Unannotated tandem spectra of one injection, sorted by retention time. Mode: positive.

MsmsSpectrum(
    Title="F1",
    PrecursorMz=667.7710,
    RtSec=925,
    mzs=np.array([179.1017, 341.0212, 378.9597, 438.2869, 444.1662, 469.3830, 496.8237, 502.4199, 510.9888, 628.0388, 637.4861, 648.4226]),
    intensities=np.array([46, 54, 100, 51, 51, 46, 46, 54, 77, 54, 54, 51])
)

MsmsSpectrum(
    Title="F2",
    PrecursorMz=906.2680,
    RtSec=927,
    mzs=np.array([117.0890, 208.0499, 221.0838, 223.0898, 267.0181, 281.0570, 295.0915, 355.0811, 356.0670, 357.0538, 404.1190, 429.0927, 430.0875, 430.0968, 431.0916, 504.1028, 505.3040, 659.5560, 678.1570, 749.5016, 810.8439, 884.6140]),
    intensities=np.array([5, 6, 20, 7, 10, 13, 11, 12, 5, 5, 5, 100, 6, 14, 5, 5, 5, 13, 7, 5, 5, 16])
)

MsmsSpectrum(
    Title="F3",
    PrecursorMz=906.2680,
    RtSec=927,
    mzs=np.array([147.0686, 221.0778, 221.0918, 281.0474, 281.0620, 282.0451, 283.2466, 295.1040, 302.1873, 341.0229, 355.0755, 356.0760, 429.0869, 430.0862, 430.1085, 431.0738, 503.1182, 722.2864, 759.6565, 870.6629, 888.3458, 906.2633]),
    intensities=np.array([13, 20, 18, 8, 10, 8, 6, 22, 9, 8, 75, 31, 100, 37, 13, 6, 12, 9, 7, 14, 9, 50])
)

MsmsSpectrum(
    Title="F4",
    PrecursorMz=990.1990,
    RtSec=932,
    mzs=np.array([141.9191, 298.7428, 327.1182, 453.2908, 530.0976, 642.0134, 678.0132, 698.6716, 769.1843, 770.1918, 784.6310, 820.1971, 848.8423, 951.7919, 961.6520, 990.1974]),
    intensities=np.array([4, 5, 4, 7, 4, 10, 4, 5, 6, 6, 4, 4, 4, 4, 4, 100])
)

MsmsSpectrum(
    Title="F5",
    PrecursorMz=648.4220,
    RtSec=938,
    mzs=np.array([362.9220, 412.4207, 439.1968, 456.1166, 480.0365, 489.3353, 495.2681, 496.2644, 551.3449, 552.3375, 589.9836, 607.3947, 608.4042, 637.2626]),
    intensities=np.array([24, 15, 18, 19, 68, 17, 33, 24, 53, 100, 16, 33, 41, 20])
)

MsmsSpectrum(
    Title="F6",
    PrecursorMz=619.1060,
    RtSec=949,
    mzs=np.array([101.1021, 225.0845, 239.1458, 283.2686, 388.2337, 470.6789, 504.9891, 516.8594, 534.3696, 619.1095]),
    intensities=np.array([21, 25, 20, 19, 27, 51, 21, 25, 20, 100])
)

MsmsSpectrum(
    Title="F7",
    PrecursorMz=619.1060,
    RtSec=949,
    mzs=np.array([193.1977, 205.0825, 227.2012, 239.1546, 261.1471, 272.1210, 361.2102, 420.9980, 432.1791, 437.2444, 496.8793, 529.5313]),
    intensities=np.array([87, 39, 54, 100, 39, 43, 50, 61, 41, 54, 98, 52])
)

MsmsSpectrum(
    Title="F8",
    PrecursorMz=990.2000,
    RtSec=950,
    mzs=np.array([516.0369, 519.2811, 577.2278, 622.4131, 732.1183, 796.5524, 916.7510, 928.1460, 948.8624, 957.2023]),
    intensities=np.array([39, 39, 45, 43, 57, 41, 67, 37, 49, 100])
)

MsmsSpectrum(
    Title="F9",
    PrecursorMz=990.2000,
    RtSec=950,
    mzs=np.array([393.0526, 507.4043, 629.5281, 676.8678, 697.7181, 764.2584, 769.9732]),
    intensities=np.array([50, 48, 36, 45, 47, 100, 38])
)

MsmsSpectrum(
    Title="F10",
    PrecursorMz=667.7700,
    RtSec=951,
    mzs=np.array([199.1800, 263.0974, 311.2879, 387.0437, 412.1367, 420.0092, 499.1455, 553.2995, 586.9804, 601.3701, 609.5533, 613.0217, 662.6650]),
    intensities=np.array([63, 63, 66, 49, 100, 44, 49, 44, 68, 46, 59, 80, 49])
)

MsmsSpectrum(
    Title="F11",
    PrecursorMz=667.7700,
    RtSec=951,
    mzs=np.array([100.1187, 283.2639, 347.1211, 355.0587, 355.1544, 395.2178, 477.3113, 497.3226, 524.5342, 581.7689, 606.3642, 608.3542, 627.5181, 646.3075, 661.3385]),
    intensities=np.array([100, 33, 93, 97, 33, 31, 46, 29, 100, 31, 34, 31, 36, 57, 33])
)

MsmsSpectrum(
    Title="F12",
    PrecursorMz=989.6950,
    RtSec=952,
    mzs=np.array([241.1221, 344.0692, 464.8704, 494.2826, 624.7736, 652.0987, 660.1019, 745.5165, 772.5038, 787.9858, 853.2628, 971.4622, 989.6995]),
    intensities=np.array([5, 6, 6, 5, 5, 5, 7, 7, 13, 6, 5, 5, 100])
)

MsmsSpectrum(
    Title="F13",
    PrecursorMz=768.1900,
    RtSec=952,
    mzs=np.array([83.0665, 367.1211, 370.2983, 403.9869, 438.7859, 476.3026, 489.2975, 496.3193, 497.8412, 506.3686, 509.4194, 530.7503, 550.7038, 584.3966, 656.4720, 684.5026, 686.9530, 739.0497, 758.0279]),
    intensities=np.array([59, 43, 41, 35, 33, 24, 24, 28, 28, 25, 32, 27, 24, 37, 100, 37, 27, 24, 28])
)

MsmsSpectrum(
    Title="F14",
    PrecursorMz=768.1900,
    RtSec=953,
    mzs=np.array([186.1245, 214.1329, 215.1500, 224.8866, 253.2895, 282.9542, 402.9603, 410.2607, 511.3893, 513.3291, 524.8428, 547.1617, 583.8797, 619.3932, 640.5325, 686.4497, 729.4724, 745.5054, 758.0297]),
    intensities=np.array([35, 42, 56, 35, 60, 40, 100, 35, 35, 70, 37, 42, 32, 32, 79, 32, 35, 35, 84])
)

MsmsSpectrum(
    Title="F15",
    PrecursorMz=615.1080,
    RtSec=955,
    mzs=np.array([293.2159, 358.0558, 358.0797, 416.2531, 424.2120, 438.9756, 440.9477, 484.1915, 533.9360, 598.3694]),
    intensities=np.array([37, 38, 37, 35, 40, 38, 38, 100, 46, 58])
)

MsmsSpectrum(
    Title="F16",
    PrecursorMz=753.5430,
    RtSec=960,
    mzs=np.array([59.0503, 85.0989, 256.9466, 301.0844, 370.3803, 424.1981, 441.1888, 449.1860, 570.0318, 605.3974, 608.9922]),
    intensities=np.array([60, 70, 93, 77, 87, 70, 100, 100, 97, 93, 73])
)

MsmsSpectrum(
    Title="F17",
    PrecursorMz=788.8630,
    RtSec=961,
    mzs=np.array([177.1219, 238.1776, 243.9393, 302.9664, 371.3025, 489.3150, 542.4568, 622.4160, 654.2923, 663.9825, 753.7261, 776.7057, 788.8620]),
    intensities=np.array([40, 14, 9, 9, 9, 11, 10, 9, 12, 10, 10, 13, 100])
)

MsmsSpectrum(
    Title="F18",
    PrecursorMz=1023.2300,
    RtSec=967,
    mzs=np.array([381.0936, 429.0904, 520.9496, 692.8728, 752.8837, 775.5927, 885.9094, 939.5748, 1023.2286]),
    intensities=np.array([4, 4, 4, 4, 5, 6, 6, 6, 100])
)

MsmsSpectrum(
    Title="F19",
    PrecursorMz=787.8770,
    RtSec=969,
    mzs=np.array([226.0135, 279.1770, 295.1543, 322.2253, 428.3455, 544.4250, 608.3940, 671.9598, 726.3229, 735.9980, 747.6323]),
    intensities=np.array([43, 43, 57, 100, 67, 45, 43, 62, 50, 48, 60])
)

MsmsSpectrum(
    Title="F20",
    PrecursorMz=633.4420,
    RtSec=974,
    mzs=np.array([100.1121, 208.9796, 237.0284, 261.1427, 275.0676, 384.4345, 450.5270, 498.9532]),
    intensities=np.array([42, 37, 100, 35, 47, 32, 40, 44])
)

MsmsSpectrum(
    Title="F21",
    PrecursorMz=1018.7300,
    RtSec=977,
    mzs=np.array([288.0284, 429.0678, 551.9591, 588.8122, 790.4453, 809.0172, 846.5755, 916.6306, 1018.7220]),
    intensities=np.array([10, 8, 16, 13, 8, 16, 11, 21, 100])
)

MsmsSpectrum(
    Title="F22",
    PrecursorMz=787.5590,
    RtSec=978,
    mzs=np.array([117.0951, 397.1244, 402.0241, 429.2671, 435.1238, 580.3793, 635.0204, 667.4843, 677.6010, 689.8181, 732.4602, 747.0255, 747.5859]),
    intensities=np.array([26, 33, 30, 28, 29, 43, 100, 55, 30, 26, 28, 29, 39])
)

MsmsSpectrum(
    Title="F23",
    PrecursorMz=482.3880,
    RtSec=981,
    mzs=np.array([89.0618, 89.0674, 118.9719, 133.0790, 221.1422, 265.0581, 315.1523, 315.1653, 441.2995, 442.2998, 442.3226]),
    intensities=np.array([16, 17, 6, 5, 10, 6, 11, 11, 100, 22, 7])
)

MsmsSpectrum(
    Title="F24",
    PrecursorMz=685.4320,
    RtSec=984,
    mzs=np.array([226.0385, 240.1329, 244.1635, 291.1096, 291.9414, 391.4221, 417.0048, 437.2828, 490.0115, 496.3262, 496.3529, 496.3917, 554.8848, 597.5474, 603.8987, 645.4971]),
    intensities=np.array([65, 77, 65, 58, 65, 58, 58, 65, 77, 58, 77, 61, 81, 74, 100, 77])
)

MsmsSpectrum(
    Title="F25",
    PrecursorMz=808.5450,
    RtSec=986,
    mzs=np.array([253.0665, 507.1481, 604.5059, 685.7204, 763.5153, 779.4412, 808.5387]),
    intensities=np.array([9, 10, 9, 10, 10, 16, 100])
)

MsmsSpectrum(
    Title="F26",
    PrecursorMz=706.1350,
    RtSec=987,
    mzs=np.array([339.1496, 346.0312, 396.7445, 524.5064, 584.4395, 602.9322, 607.3704, 626.8941, 664.4446, 679.4932, 696.1741, 703.5854]),
    intensities=np.array([67, 79, 73, 70, 64, 58, 73, 100, 55, 58, 61, 70])
)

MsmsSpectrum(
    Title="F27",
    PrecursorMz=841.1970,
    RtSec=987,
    mzs=np.array([171.0012, 231.0673, 247.1263, 384.0335, 536.0349, 569.0825, 625.7609, 728.3920, 805.7059, 806.6127, 826.3290, 841.2071]),
    intensities=np.array([3, 3, 3, 3, 3, 5, 4, 3, 4, 4, 3, 100])
)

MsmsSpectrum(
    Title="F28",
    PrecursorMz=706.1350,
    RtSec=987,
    mzs=np.array([117.0951, 140.9870, 250.1542, 373.1487, 392.9847, 485.3287, 499.6029, 515.8718, 608.3906, 706.1452]),
    intensities=np.array([4, 6, 6, 5, 4, 5, 9, 4, 4, 100])
)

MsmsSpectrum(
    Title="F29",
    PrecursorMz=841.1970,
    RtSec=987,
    mzs=np.array([290.1062, 352.8945, 430.1314, 434.8351, 439.1348, 463.3629, 503.1028, 529.2770, 536.2390, 552.8837, 634.5618, 669.8808, 672.4965, 731.5723, 796.1291, 841.1931]),
    intensities=np.array([2, 2, 2, 2, 3, 2, 2, 3, 3, 3, 2, 2, 4, 2, 3, 100])
)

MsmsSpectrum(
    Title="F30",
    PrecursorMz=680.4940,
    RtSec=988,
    mzs=np.array([311.0166, 346.3535, 391.9545, 408.9282, 409.1290, 443.0767, 467.3175, 502.6566, 608.3935, 635.2416, 641.0111, 664.3182]),
    intensities=np.array([45, 55, 48, 48, 43, 50, 43, 79, 100, 48, 57, 43])
)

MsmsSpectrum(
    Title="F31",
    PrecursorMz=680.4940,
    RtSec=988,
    mzs=np.array([161.0203, 337.1287, 403.0811, 406.9311, 578.0637, 619.5030, 632.4161, 644.5777]),
    intensities=np.array([100, 35, 38, 38, 44, 40, 40, 37])
)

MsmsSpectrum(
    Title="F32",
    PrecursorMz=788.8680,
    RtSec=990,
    mzs=np.array([117.0967, 139.9084, 147.1172, 243.9350, 295.0441, 381.0840, 405.0450, 463.0460, 487.8682, 502.5016, 515.9260, 517.0653, 517.9434, 539.9641, 610.9636, 653.0828, 653.8586, 729.1210, 755.0159, 772.2273, 777.5008, 788.8766]),
    intensities=np.array([43, 11, 12, 18, 11, 13, 14, 11, 21, 26, 21, 11, 11, 15, 11, 11, 11, 11, 27, 21, 18, 100])
)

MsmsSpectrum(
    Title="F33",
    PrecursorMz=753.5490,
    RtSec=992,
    mzs=np.array([228.1300, 288.9216, 344.8872, 351.8974, 357.9102, 386.8461, 414.9501, 415.0439, 470.9003, 470.9191, 471.0180, 486.8580, 492.8807, 542.8209, 566.9073, 573.2720, 649.9700, 672.9072, 708.9139, 738.1359, 743.2673, 744.4937]),
    intensities=np.array([36, 71, 36, 55, 46, 46, 41, 50, 59, 75, 43, 43, 43, 36, 100, 52, 50, 39, 63, 48, 73, 46])
)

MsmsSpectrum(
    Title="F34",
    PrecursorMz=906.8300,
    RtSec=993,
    mzs=np.array([362.9169, 420.8901, 429.0839, 430.1079, 430.9065, 430.9308, 431.9154, 488.8752, 498.9057, 515.8951, 566.8930, 567.8867, 582.8521, 583.8912, 618.8992, 634.8834, 635.8870, 702.8607, 702.8859, 703.8848, 889.3036, 889.5903]),
    intensities=np.array([14, 6, 6, 9, 28, 37, 6, 6, 66, 6, 100, 6, 9, 6, 6, 82, 13, 31, 11, 11, 9, 6])
)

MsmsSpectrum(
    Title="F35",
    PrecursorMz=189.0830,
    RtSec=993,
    mzs=np.array([76.9287, 84.9677, 94.0690, 103.0556, 106.0638, 106.0702, 107.0593, 112.9964, 121.0847, 122.0816, 131.0607, 133.0623, 146.0999, 147.0815, 148.0973, 149.0752, 156.0853, 160.0815, 160.1159, 161.0952, 162.1012, 173.1140]),
    intensities=np.array([12, 25, 16, 19, 100, 23, 84, 29, 19, 12, 12, 13, 25, 24, 13, 66, 45, 22, 12, 14, 13, 18])
)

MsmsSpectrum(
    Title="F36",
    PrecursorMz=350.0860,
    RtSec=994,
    mzs=np.array([118.9269, 152.8959, 178.8950, 183.0089, 185.8904, 201.8664, 211.0098, 217.9245, 220.8956, 222.8862, 226.8623, 227.0394, 241.1863, 248.8467, 248.8569, 254.1848, 254.8656, 268.0617, 268.0758, 268.8476, 269.0701, 345.7557]),
    intensities=np.array([13, 13, 13, 29, 13, 13, 28, 13, 18, 17, 23, 26, 42, 16, 13, 13, 35, 100, 20, 14, 32, 14])
)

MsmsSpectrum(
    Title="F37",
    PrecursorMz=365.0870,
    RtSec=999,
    mzs=np.array([168.8971, 203.0505, 220.8409, 235.8803, 238.9287, 240.8404, 244.8471, 252.8589, 257.8384, 259.8387, 259.8594, 262.8596, 264.8593, 266.9522, 272.2765, 282.8484, 282.8733, 283.8971, 284.8908, 305.8932]),
    intensities=np.array([9, 5, 7, 6, 7, 9, 6, 11, 5, 7, 5, 6, 19, 12, 8, 16, 7, 8, 6, 100])
)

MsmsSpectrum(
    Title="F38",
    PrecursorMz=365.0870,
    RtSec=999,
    mzs=np.array([99.9742, 99.9859, 179.0381, 198.8593, 223.8581, 244.8368, 261.3225, 264.8661, 273.8333, 277.0710, 277.7918, 279.8340, 280.8237, 281.8867, 282.8779, 282.9466, 283.3395, 283.8488, 305.8898, 306.9074, 307.9059, 325.0587]),
    intensities=np.array([7, 7, 6, 5, 5, 5, 8, 10, 6, 5, 5, 5, 6, 6, 15, 6, 8, 5, 100, 16, 5, 6])
)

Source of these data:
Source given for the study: cover crops
Preparation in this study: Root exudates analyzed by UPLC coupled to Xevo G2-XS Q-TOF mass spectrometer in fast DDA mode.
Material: root exudate
Title: CoverCrop RootExudates LCMS/MS DDA
Keywords: cover crops
Accession: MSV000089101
